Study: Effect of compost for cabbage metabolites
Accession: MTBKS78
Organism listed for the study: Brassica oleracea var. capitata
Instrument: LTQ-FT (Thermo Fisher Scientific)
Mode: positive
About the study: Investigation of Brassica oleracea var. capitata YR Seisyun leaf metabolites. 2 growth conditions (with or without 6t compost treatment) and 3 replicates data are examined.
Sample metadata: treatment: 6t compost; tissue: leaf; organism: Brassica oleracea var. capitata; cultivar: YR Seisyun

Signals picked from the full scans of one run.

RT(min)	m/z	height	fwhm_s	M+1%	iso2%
12.53	1102.625	1.1e4	20	-	-
12.56	610.273	1.6e4	73	-	-
12.56	811.906	1.4e4	24	-	-
12.71	664.229	2.3e4	8	-	-
12.71	224.185	1.2e4	24	-	-
12.74	249.206	1.5e4	11	-	-
12.74	391.284	1.1e4	55	-	-
12.74	223.530	7.7e3	19	-	-
12.83	645.131	3.9e4	7	-	-
12.83	294.263	1.0e4	21	-	-
12.83	189.017	7.2e3	51	-	-
12.86	381.035	1.7e4	20	-	-
12.90	342.140	2.6e4	8	-	-
12.90	206.102	1.4e4	13	-	-
12.90	405.196	8.5e3	66	-	-
13.00	798.287	2.2e4	11	-	-
13.00	818.913	1.3e4	85	-	-
13.00	324.207	1.1e4	49	-	-
13.05	274.006	1.2e4	25	-	-
13.09	308.000	1.1e4	43	-	-
13.12	540.612	4.5e4	125	75	-
13.12	236.184	3.2e4	38	-	-
13.12	1146.752	3.0e4	113	-	-
13.12	611.214	7.5e3	20	-	-
13.15	538.127	2.8e4	8	-	-
13.15	308.269	9.9e3	13	-	-
13.19	249.206	1.6e4	29	-	-
13.19	381.035	1.6e4	18	-	-
13.19	224.185	1.2e4	21	-	-
13.19	1104.705	7.5e3	27	-	-
13.22	382.029	1.2e4	11	-	-
13.22	810.452	7.4e3	84	-	-
13.22	224.012	7.1e3	77	-	-
13.27	268.061	7.1e3	29	-	-
13.31	224.185	1.4e4	19	-	-
13.31	198.185	9.1e3	42	-	-
13.34	541.281	1.4e4	24	-	-
13.34	294.264	1.0e4	34	-	-
13.34	610.296	9.7e3	32	-	-
13.38	469.339	9.5e3	89	-	-
